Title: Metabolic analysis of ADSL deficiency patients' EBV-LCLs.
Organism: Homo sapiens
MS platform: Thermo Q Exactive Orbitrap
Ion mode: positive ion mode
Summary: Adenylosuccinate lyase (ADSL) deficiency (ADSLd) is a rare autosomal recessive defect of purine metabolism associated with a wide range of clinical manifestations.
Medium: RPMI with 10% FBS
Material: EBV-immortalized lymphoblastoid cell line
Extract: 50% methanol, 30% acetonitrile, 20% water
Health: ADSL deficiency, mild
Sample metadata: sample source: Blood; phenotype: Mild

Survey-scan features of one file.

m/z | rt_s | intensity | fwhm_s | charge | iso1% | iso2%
760.793 | 1085 | 3.7e5 | 13 | - | - | -
674.839 | 1085 | 3.4e5 | 11 | - | - | -
720.775 | 1085 | 3.3e5 | 14 | - | - | -
528.887 | 1085 | 3.1e5 | 14 | - | - | -
348.990 | 1085 | 3.1e5 | 30 | - | - | -
842.802 | 1085 | 3.0e5 | 9 | - | - | -
705.838 | 1085 | 2.9e5 | 13 | - | - | -
811.803 | 1085 | 2.8e5 | 9 | - | - | -
663.847 | 1085 | 2.4e5 | 8 | - | - | -
643.838 | 1085 | 2.4e5 | 11 | - | - | -
789.821 | 1085 | 2.4e5 | 10 | - | - | -
621.856 | 1085 | 2.3e5 | 14 | - | - | -
804.757 | 1085 | 2.3e5 | 9 | - | - | -
696.820 | 1085 | 2.2e5 | 10 | - | - | -
826.739 | 1085 | 2.1e5 | 5 | - | - | -
171.099 | 1085 | 2.0e5 | 16 | - | - | -
550.870 | 1085 | 1.8e5 | 15 | - | - | -
180.964 | 1085 | 1.8e5 | 28 | - | - | -
698.766 | 1085 | 1.5e5 | 6 | - | - | -
665.820 | 1085 | 1.5e5 | 8 | - | - | -
707.812 | 1085 | 1.3e5 | 8 | - | - | -
864.783 | 1085 | 1.2e5 | 8 | - | - | -
801.312 | 1085 | 7.8e4 | 9 | - | - | -
147.998 | 1086 | 6.9e5 | 24 | - | - | -
354.895 | 1086 | 6.0e5 | 14 | - | - | -
658.774 | 1086 | 4.5e5 | 13 | - | - | -
727.821 | 1086 | 4.4e5 | 10 | - | - | -
685.829 | 1086 | 4.1e5 | 10 | - | - | -
747.830 | 1086 | 3.1e5 | 9 | - | - | -
273.167 | 1086 | 2.6e5 | 43 | - | - | -
292.908 | 1086 | 1.7e5 | 23 | - | - | -
590.856 | 1086 | 1.7e5 | 10 | - | - | -
302.905 | 1086 | 1.7e5 | 11 | - | - | -
601.847 | 1086 | 1.6e5 | 9 | - | - | -
749.802 | 1086 | 1.6e5 | 10 | - | - | -
292.921 | 1086 | 1.5e5 | 9 | - | - | -
442.876 | 1086 | 1.4e5 | 8 | - | - | -
579.865 | 1086 | 1.2e5 | 9 | - | - | -
185.115 | 1087 | 4.8e5 | 20 | - | - | -
782.774 | 1087 | 3.3e5 | 11 | - | - | -
149.117 | 1087 | 2.7e5 | 15 | - | - | -
227.125 | 1087 | 2.0e5 | 11 | - | - | -
844.776 | 1087 | 1.5e5 | 13 | - | - | -
106.046 | 1087 | 1.5e5 | 13 | - | - | -
236.933 | 1087 | 1.5e5 | 14 | - | - | -
142.967 | 1087 | 1.5e5 | 9 | - | - | -
739.813 | 1087 | 1.3e5 | 11 | - | - | -
243.120 | 1087 | 9.6e4 | 15 | - | - | -
833.784 | 1087 | 7.9e4 | 13 | - | - | -
128.939 | 1088 | 7.9e5 | 18 | - | - | -
527.886 | 1088 | 5.1e5 | 15 | - | - | -
549.869 | 1088 | 4.1e5 | 16 | - | - | -
128.963 | 1088 | 4.0e5 | 15 | - | - | -
128.942 | 1088 | 3.7e5 | 9 | - | - | -
488.869 | 1088 | 2.0e5 | 11 | - | - | -
168.957 | 1088 | 1.5e5 | 18 | - | - | -
808.798 | 1088 | 1.5e5 | 8 | - | - | -
484.895 | 1088 | 1.3e5 | 13 | - | - | -
487.842 | 1088 | 1.2e5 | 14 | - | - | -
819.788 | 1088 | 1.2e5 | 8 | - | - | -
234.898 | 1088 | 1.2e5 | 10 | - | - | -
170.950 | 1090 | 4.2e5 | 20 | - | - | -
253.962 | 1090 | 2.0e5 | 13 | - | - | -
128.994 | 1091 | 5.7e5 | 11 | - | - | -
128.914 | 1091 | 3.9e5 | 9 | - | - | -
190.954 | 1091 | 1.8e5 | 5 | - | - | -
754.784 | 1091 | 1.5e5 | 10 | - | - | -
766.806 | 1091 | 1.5e5 | 5 | - | - | -
330.876 | 1091 | 1.4e5 | 11 | - | - | -
640.834 | 1091 | 1.3e5 | 10 | - | - | -
213.110 | 1091 | 1.2e5 | 14 | - | - | -
169.005 | 1091 | 9.2e4 | 14 | - | - | -
732.803 | 1092 | 3.2e5 | 11 | - | - | -
670.803 | 1092 | 3.1e5 | 8 | - | - | -
710.821 | 1092 | 2.9e5 | 10 | - | - | -
586.821 | 1092 | 2.6e5 | 10 | - | - | -
251.895 | 1092 | 1.7e5 | 10 | - | - | -
794.803 | 1092 | 1.7e5 | 8 | - | - | -
692.785 | 1092 | 1.7e5 | 6 | - | - | -
436.841 | 1092 | 1.2e5 | 8 | - | - | -
546.802 | 1092 | 9.6e4 | 10 | - | - | -
714.766 | 1092 | 8.4e4 | 6 | - | - | -
199.094 | 1092 | 8.1e4 | 28 | - | - | -
396.848 | 1094 | 6.8e5 | 11 | - | - | -
564.839 | 1094 | 6.3e5 | 10 | - | - | -
502.839 | 1094 | 5.7e5 | 9 | - | - | -
440.839 | 1094 | 4.7e5 | 9 | - | - | -
648.821 | 1094 | 4.5e5 | 10 | - | - | -
462.820 | 1094 | 3.8e5 | 10 | - | - | -
524.821 | 1094 | 2.5e5 | 8 | - | - | -
816.784 | 1094 | 2.0e5 | 9 | - | - | -
502.812 | 1094 | 1.9e5 | 9 | - | - | -
568.784 | 1094 | 1.8e5 | 5 | - | - | -
608.802 | 1094 | 1.8e5 | 8 | - | - | -
630.784 | 1094 | 1.6e5 | 6 | - | - | -
252.896 | 1094 | 1.2e5 | 9 | - | - | -
374.867 | 1094 | 1.1e5 | 8 | - | - | -
542.857 | 1095 | 1.0e6 | 11 | 1 | 10 | 8
418.857 | 1095 | 9.1e5 | 10 | - | - | -
224.912 | 1095 | 8.6e5 | 11 | - | - | -
480.857 | 1095 | 7.5e5 | 11 | - | - | -
626.839 | 1095 | 3.8e5 | 10 | - | - | -
458.875 | 1095 | 3.7e5 | 8 | - | - | -
374.893 | 1095 | 3.3e5 | 9 | - | - | -
228.007 | 1095 | 2.3e5 | 10 | - | - | -
84.911 | 1095 | 1.3e5 | 6 | - | - | -
686.776 | 1095 | 1.0e5 | 6 | - | - | -
748.776 | 1095 | 8.8e4 | 8 | - | - | -
228.910 | 1096 | 9.7e5 | 10 | - | - | -
252.890 | 1096 | 4.3e5 | 10 | - | - | -
290.910 | 1096 | 3.1e5 | 11 | - | - | -
580.813 | 1096 | 2.1e5 | 9 | - | - | -
412.822 | 1096 | 2.1e5 | 9 | - | - | -
664.795 | 1096 | 1.7e5 | 6 | - | - | -
478.794 | 1096 | 1.4e5 | 6 | - | - | -
642.813 | 1096 | 1.4e5 | 6 | - | - | -
186.918 | 1097 | 5.8e5 | 11 | - | - | -
372.830 | 1097 | 4.1e5 | 9 | - | - | -
558.831 | 1097 | 3.9e5 | 8 | - | - | -
434.830 | 1097 | 2.2e5 | 9 | - | - | -
284.867 | 1097 | 1.9e5 | 11 | - | - | -
518.813 | 1097 | 1.6e5 | 8 | - | - | -
352.846 | 1097 | 1.4e5 | 8 | - | - | -
456.813 | 1097 | 1.3e5 | 6 | - | - | -
324.858 | 1097 | 1.0e5 | 11 | - | - | -
726.794 | 1097 | 8.3e4 | 6 | - | - | -
186.924 | 1097 | 8.3e4 | 6 | - | - | -
350.848 | 1099 | 8.1e5 | 9 | - | - | -
412.848 | 1099 | 4.6e5 | 9 | - | - | -
218.896 | 1099 | 3.5e5 | 11 | - | - | -
496.831 | 1099 | 2.5e5 | 8 | - | - | -
308.856 | 1099 | 1.9e5 | 9 | - | - | -
240.886 | 1099 | 1.8e5 | 8 | - | - | -
180.904 | 1099 | 1.6e5 | 10 | - | - | -
596.787 | 1099 | 1.3e5 | 8 | - | - | -
474.848 | 1099 | 1.3e5 | 8 | - | - | -
330.864 | 1099 | 1.2e5 | 8 | - | - | -
160.893 | 1099 | 9.4e4 | 9 | - | - | -
230.908 | 1099 | 8.2e4 | 8 | - | - | -
328.866 | 1100 | 8.9e5 | 9 | - | - | -
284.876 | 1100 | 4.1e5 | 10 | - | - | -
428.822 | 1100 | 3.5e5 | 9 | - | - | -
574.805 | 1100 | 2.3e5 | 9 | - | - | -
388.804 | 1100 | 1.9e5 | 8 | - | - | -
390.866 | 1100 | 1.6e5 | 9 | - | - | -
450.804 | 1100 | 1.2e5 | 8 | - | - | -
300.841 | 1100 | 1.1e5 | 14 | - | - | -
428.797 | 1100 | 1.1e5 | 6 | - | - | -
202.892 | 1101 | 5.5e5 | 11 | - | - | -
122.946 | 1101 | 4.8e5 | 13 | - | - | -
244.884 | 1101 | 4.7e5 | 11 | - | - | -
322.832 | 1101 | 4.7e5 | 11 | - | - | -
366.822 | 1101 | 4.4e5 | 9 | - | - | -
80.954 | 1101 | 3.1e5 | 16 | - | - | -
306.884 | 1101 | 1.8e5 | 13 | - | - | -
512.805 | 1101 | 1.6e5 | 8 | - | - | -
160.908 | 1101 | 1.3e5 | 11 | - | - | -
160.896 | 1101 | 1.3e5 | 10 | - | - | -
164.898 | 1101 | 1.1e5 | 13 | - | - | -
490.823 | 1101 | 1.0e5 | 9 | - | - | -
324.830 | 1101 | 9.8e4 | 9 | - | - | -
368.820 | 1101 | 9.0e4 | 10 | - | - | -
344.840 | 1102 | 5.6e5 | 11 | - | - | -
284.838 | 1102 | 3.7e5 | 11 | - | - | -
98.984 | 1102 | 2.9e5 | 11 | - | - | -
262.856 | 1102 | 1.7e5 | 10 | - | - | -
590.779 | 1102 | 1.4e5 | 10 | - | - | -
196.878 | 1102 | 1.4e5 | 17 | - | - | -
156.946 | 1102 | 1.2e5 | 15 | - | - | -
406.840 | 1102 | 1.1e5 | 11 | - | - | -
158.922 | 1102 | 1.0e5 | 24 | - | - | -
528.779 | 1102 | 9.0e4 | 10 | - | - | -
298.813 | 1104 | 9.2e5 | 10 | - | - | -
260.858 | 1104 | 7.5e5 | 10 | - | - | -
218.866 | 1104 | 4.5e5 | 11 | - | - | -
252.049 | 1104 | 3.6e5 | 22 | - | - | -
138.919 | 1104 | 3.5e5 | 13 | - | - | -
360.814 | 1104 | 3.4e5 | 10 | - | - | -
232.842 | 1104 | 3.3e5 | 10 | - | - | -
234.870 | 1104 | 2.7e5 | 13 | - | - | -
243.981 | 1104 | 2.7e5 | 19 | - | - | -
255.063 | 1104 | 2.7e5 | 19 | - | - | -
300.812 | 1104 | 2.6e5 | 10 | - | - | -
382.796 | 1104 | 2.4e5 | 11 | - | - | -
444.796 | 1104 | 2.2e5 | 10 | - | - | -
322.858 | 1104 | 2.2e5 | 10 | - | - | -
178.903 | 1104 | 2.2e5 | 20 | - | - | -
338.806 | 1104 | 2.1e5 | 11 | - | - | -
219.930 | 1104 | 1.6e5 | 19 | - | - | -
174.896 | 1104 | 1.3e5 | 10 | - | - | -
346.838 | 1104 | 1.1e5 | 11 | - | - | -
212.084 | 1104 | 1.1e5 | 14 | - | - | -
398.770 | 1104 | 1.0e5 | 8 | - | - | -
362.812 | 1104 | 9.6e4 | 8 | - | - | -
365.157 | 1104 | 9.3e4 | 15 | - | - | -
234.840 | 1104 | 9.0e4 | 10 | - | - | -
506.797 | 1104 | 8.5e4 | 11 | - | - | -
272.033 | 1104 | 8.4e4 | 24 | - | - | -
300.850 | 1104 | 8.3e4 | 10 | - | - | -
628.734 | 1104 | 7.9e4 | 9 | - | - | -
152.924 | 1104 | 7.9e4 | 18 | - | - | -
446.794 | 1104 | 7.9e4 | 10 | - | - | -
151.123 | 1104 | 7.9e4 | 88 | - | - | -
96.928 | 1105 | 8.9e5 | 11 | - | - | -
276.831 | 1105 | 3.4e5 | 9 | - | - | -
194.877 | 1105 | 2.5e5 | 12 | - | - | -
314.787 | 1105 | 1.6e5 | 9 | - | - | -
180.872 | 1105 | 1.3e5 | 10 | - | - | -
460.770 | 1105 | 1.3e5 | 9 | - | - | -
368.958 | 1105 | 1.2e5 | 23 | - | - | -
278.830 | 1105 | 1.0e5 | 9 | - | - | -
422.814 | 1105 | 9.9e4 | 9 | - | - | -
606.753 | 1105 | 9.8e4 | 9 | - | - | -
316.815 | 1105 | 8.7e4 | 10 | - | - | -
325.177 | 1106 | 8.8e5 | 20 | 1 | 19 | 8
366.961 | 1106 | 3.8e5 | 22 | - | - | -
364.964 | 1106 | 3.6e5 | 22 | - | - | -
79.990 | 1106 | 2.1e5 | 18 | - | - | -
338.832 | 1106 | 1.7e5 | 9 | - | - | -
376.788 | 1106 | 1.3e5 | 9 | - | - | -
250.843 | 1106 | 1.2e5 | 12 | - | - | -
404.778 | 1106 | 8.9e4 | 11 | - | - | -
354.780 | 1106 | 7.9e4 | 6 | - | - | -
251.054 | 1109 | 3.0e5 | 24 | - | - | -
153.958 | 1109 | 1.8e5 | 17 | - | - | -
198.923 | 1109 | 1.2e5 | 20 | - | - | -
156.042 | 1110 | 1.8e5 | 24 | - | - | -
112.931 | 1110 | 8.6e4 | 15 | - | - | -
232.040 | 1111 | 3.7e5 | 22 | - | - | -
231.099 | 1111 | 1.1e5 | 18 | - | - | -
242.042 | 1111 | 9.3e4 | 25 | - | - | -
277.095 | 1113 | 4.5e5 | 22 | - | - | -
421.173 | 1114 | 1.4e5 | 28 | - | - | -
225.135 | 1114 | 8.5e4 | 114 | - | - | -
98.984 | 1116 | 3.7e5 | 14 | - | - | -
290.884 | 1119 | 1.9e5 | 14 | - | - | -
334.874 | 1119 | 1.3e5 | 15 | - | - | -
98.984 | 1120 | 4.0e5 | 8 | - | - | -
167.082 | 1120 | 9.3e4 | 42 | - | - | -
146.092 | 1121 | 8.1e4 | 140 | - | - | -
710.078 | 1123 | 1.8e5 | 6 | - | - | -
710.221 | 1123 | 1.5e5 | 47 | - | - | -
139.050 | 1127 | 9.0e4 | 13 | - | - | -
160.181 | 1129 | 1.6e5 | 138 | - | - | -
402.882 | 1130 | 9.0e4 | 47 | - | - | -
709.934 | 1132 | 1.9e5 | 13 | - | - | -
340.882 | 1132 | 1.0e5 | 48 | - | - | -
166.117 | 1132 | 7.8e4 | 128 | - | - | -
190.127 | 1133 | 1.1e5 | 133 | - | - | -
252.928 | 1133 | 9.9e4 | 69 | - | - | -
179.010 | 1133 | 7.9e4 | 120 | - | - | -
318.900 | 1134 | 1.9e5 | 39 | - | - | -
380.900 | 1134 | 1.1e5 | 47 | - | - | -
139.050 | 1134 | 9.6e4 | 11 | - | - | -
111.067 | 1134 | 9.4e4 | 69 | - | - | -
98.984 | 1138 | 4.3e5 | 29 | - | - | -
274.910 | 1138 | 3.0e5 | 50 | - | - | -
167.082 | 1142 | 8.9e4 | 8 | - | - | -
296.918 | 1144 | 2.0e5 | 52 | - | - | -
184.073 | 1144 | 2.0e5 | 71 | - | - | -
106.972 | 1144 | 1.5e5 | 8 | - | - | -
828.256 | 1144 | 1.5e5 | 48 | - | - | -
147.076 | 1144 | 9.3e4 | 74 | - | - | -
132.077 | 1144 | 9.1e4 | 54 | - | - | -
828.089 | 1147 | 1.3e5 | 8 | - | - | -
220.178 | 1148 | 8.3e4 | 97 | - | - | -
827.922 | 1155 | 1.1e5 | 26 | - | - | -
124.041 | 1155 | 8.0e4 | 80 | - | - | -
173.081 | 1157 | 1.3e5 | 69 | - | - | -
212.106 | 1160 | 1.6e5 | 56 | - | - | -
149.100 | 1160 | 1.0e5 | 133 | - | - | -
143.107 | 1161 | 1.1e5 | 217 | - | - | -
828.422 | 1161 | 9.6e4 | 52 | - | - | -
252.144 | 1165 | 2.2e5 | 271 | - | - | -
292.908 | 1166 | 9.7e4 | 89 | - | - | -
212.081 | 1167 | 7.9e4 | 5 | - | - | -
164.981 | 1169 | 9.2e4 | 152 | - | - | -
157.029 | 1170 | 2.4e5 | 161 | - | - | -
98.984 | 1172 | 4.3e5 | 13 | - | - | -
236.113 | 1172 | 1.8e5 | 203 | - | - | -
134.081 | 1172 | 1.6e5 | 216 | - | - | -
125.038 | 1172 | 1.1e5 | 151 | - | - | -
242.914 | 1172 | 9.2e4 | 155 | - | - | -
142.948 | 1174 | 1.8e5 | 109 | - | - | -
140.021 | 1175 | 1.4e5 | 161 | - | - | -
97.991 | 1178 | 9.2e5 | 171 | - | - | -
143.011 | 1179 | 8.7e4 | 153 | - | - | -
98.984 | 1180 | 4.0e5 | 8 | - | - | -
123.040 | 1183 | 6.5e5 | 171 | - | - | -
203.956 | 1183 | 2.0e5 | 295 | - | - | -
212.085 | 1183 | 2.0e5 | 83 | - | - | -
165.068 | 1183 | 8.4e4 | 155 | - | - | -
98.984 | 1185 | 4.1e5 | 6 | - | - | -
288.225 | 1185 | 3.1e5 | 215 | - | - | -
136.950 | 1185 | 1.8e5 | 153 | - | - | -
710.078 | 1185 | 1.5e5 | 20 | - | - | -
343.145 | 1185 | 1.2e5 | 26 | 2 | 40 | -
139.050 | 1185 | 1.1e5 | 10 | - | - | -
710.221 | 1187 | 1.1e5 | 14 | - | - | -
828.089 | 1187 | 1.1e5 | 20 | - | - | -
167.082 | 1188 | 8.5e4 | 101 | - | - | -
73.084 | 1190 | 9.2e4 | 98 | - | - | -
98.984 | 1192 | 3.7e5 | 23 | - | - | -
90.111 | 1192 | 1.4e5 | 84 | - | - | -
166.065 | 1192 | 1.2e5 | 160 | - | - | -
164.067 | 1193 | 7.0e5 | 179 | - | - | -
828.423 | 1199 | 1.0e5 | 10 | - | - | -
139.050 | 1201 | 8.7e4 | 17 | - | - | -
162.984 | 1207 | 1.4e5 | 196 | - | - | -
181.048 | 1211 | 8.1e4 | 112 | - | - | -
162.929 | 1213 | 2.1e5 | 165 | - | - | -
140.068 | 1213 | 8.2e4 | 150 | - | - | -
141.051 | 1217 | 2.1e5 | 153 | - | - | -
300.194 | 1217 | 1.4e5 | 46 | - | - | -
141.091 | 1217 | 8.1e4 | 251 | - | - | -
212.085 | 1220 | 2.5e5 | 54 | - | - | -
124.041 | 1221 | 1.1e5 | 28 | - | - | -
167.013 | 1221 | 8.0e4 | 150 | - | - | -
139.050 | 1222 | 9.2e4 | 18 | - | - | -
98.984 | 1224 | 4.2e5 | 14 | - | - | -
140.972 | 1227 | 1.5e5 | 143 | - | - | -
98.984 | 1229 | 3.8e5 | 14 | - | - | -
180.964 | 1229 | 9.0e4 | 137 | - | - | -
143.040 | 1231 | 4.5e5 | 150 | - | - | -
215.164 | 1233 | 9.7e4 | 223 | - | - | -
116.002 | 1234 | 1.1e5 | 141 | - | - | -
275.104 | 1235 | 1.4e5 | 62 | - | - | -
212.065 | 1236 | 1.2e5 | 24 | - | - | -
216.066 | 1238 | 4.7e5 | 70 | - | - | -
236.073 | 1238 | 2.5e5 | 69 | - | - | -
445.165 | 1238 | 2.0e5 | 49 | - | - | -
212.109 | 1240 | 9.8e4 | 68 | - | - | -
152.128 | 1240 | 9.6e4 | 215 | - | - | -
180.045 | 1242 | 9.3e5 | 230 | - | - | -
193.095 | 1242 | 4.4e5 | 31 | - | - | -
235.080 | 1242 | 4.1e5 | 70 | - | - | -
119.040 | 1242 | 1.5e5 | 129 | - | - | -
182.024 | 1242 | 1.2e5 | 101 | - | - | -
315.158 | 1244 | 1.1e5 | 52 | - | - | -
305.252 | 1247 | 1.0e6 | 226 | - | - | -
212.106 | 1254 | 2.4e5 | 159 | - | - | -
212.063 | 1256 | 1.2e5 | 53 | - | - | -
139.050 | 1256 | 9.1e4 | 10 | - | - | -
98.984 | 1257 | 4.1e5 | 8 | - | - | -
180.159 | 1257 | 2.0e5 | 266 | - | - | -
212.085 | 1258 | 2.5e5 | 115 | - | - | -
213.094 | 1258 | 1.9e5 | 206 | - | - | -
162.076 | 1258 | 8.8e4 | 96 | - | - | -
306.254 | 1260 | 1.2e5 | 192 | - | - | -
130.967 | 1261 | 1.1e5 | 82 | - | - | -
169.086 | 1261 | 9.7e4 | 82 | - | - | -
109.065 | 1261 | 8.4e4 | 123 | - | - | -
268.104 | 1262 | 7.9e4 | 9 | - | - | -
98.984 | 1263 | 4.7e5 | 6 | - | - | -
139.050 | 1263 | 1.0e5 | 8 | - | - | -
220.118 | 1263 | 9.4e4 | 169 | - | - | -
318.264 | 1265 | 1.4e5 | 81 | - | - | -
370.234 | 1265 | 8.6e4 | 22 | - | - | -
346.032 | 1266 | 4.8e5 | 268 | 1 | 13 | -
212.104 | 1266 | 2.0e5 | 77 | - | - | -
212.128 | 1266 | 1.6e5 | 53 | - | - | -
215.094 | 1266 | 1.2e5 | 92 | - | - | -
512.416 | 1266 | 1.2e5 | 14 | - | - | -
284.186 | 1266 | 1.1e5 | 58 | - | - | -
164.136 | 1266 | 8.9e4 | 276 | - | - | -
556.442 | 1266 | 8.7e4 | 12 | - | - | -
115.087 | 1266 | 8.0e4 | 29 | - | - | -
195.088 | 1267 | 2.7e5 | 214 | - | - | -
214.099 | 1267 | 2.5e5 | 184 | - | - | -
526.432 | 1267 | 2.2e5 | 13 | 1 | 34 | -
218.110 | 1267 | 1.7e5 | 243 | - | - | -
173.081 | 1267 | 1.4e5 | 166 | - | - | -
570.457 | 1267 | 9.8e4 | 22 | - | - | -
155.070 | 1267 | 8.6e4 | 96 | - | - | -
272.186 | 1267 | 8.2e4 | 119 | - | - | -
201.160 | 1267 | 8.0e4 | 40 | - | - | -
98.984 | 1269 | 4.8e5 | 5 | - | - | -
131.118 | 1269 | 1.2e5 | 78 | - | - | -
239.128 | 1269 | 1.0e5 | 93 | - | - | -
138.091 | 1269 | 8.5e4 | 19 | - | - | -
212.081 | 1269 | 8.3e4 | 32 | - | - | -
225.123 | 1269 | 8.1e4 | 31 | - | - | -
482.405 | 1270 | 3.6e5 | 13 | 1 | 26 | -
468.390 | 1270 | 2.0e5 | 15 | - | - | -
348.029 | 1270 | 1.7e5 | 233 | - | - | -
540.447 | 1270 | 1.4e5 | 13 | - | - | -
225.148 | 1270 | 1.3e5 | 50 | - | - | -
406.222 | 1270 | 1.2e5 | 24 | - | - | -
267.172 | 1270 | 8.9e4 | 14 | - | - | -
302.196 | 1270 | 8.7e4 | 28 | - | - | -
242.139 | 1270 | 8.0e4 | 64 | - | - | -
424.363 | 1271 | 2.7e5 | 14 | - | - | -
212.087 | 1271 | 2.1e5 | 49 | - | - | -
496.421 | 1271 | 2.0e5 | 13 | - | - | -
249.149 | 1271 | 1.1e5 | 37 | - | - | -
191.164 | 1271 | 8.8e4 | 316 | - | - | -
251.175 | 1272 | 1.9e5 | 35 | - | - | -
300.181 | 1272 | 1.1e5 | 50 | - | - | -
223.169 | 1272 | 9.4e4 | 58 | - | - | -
293.174 | 1272 | 8.6e4 | 90 | - | - | -
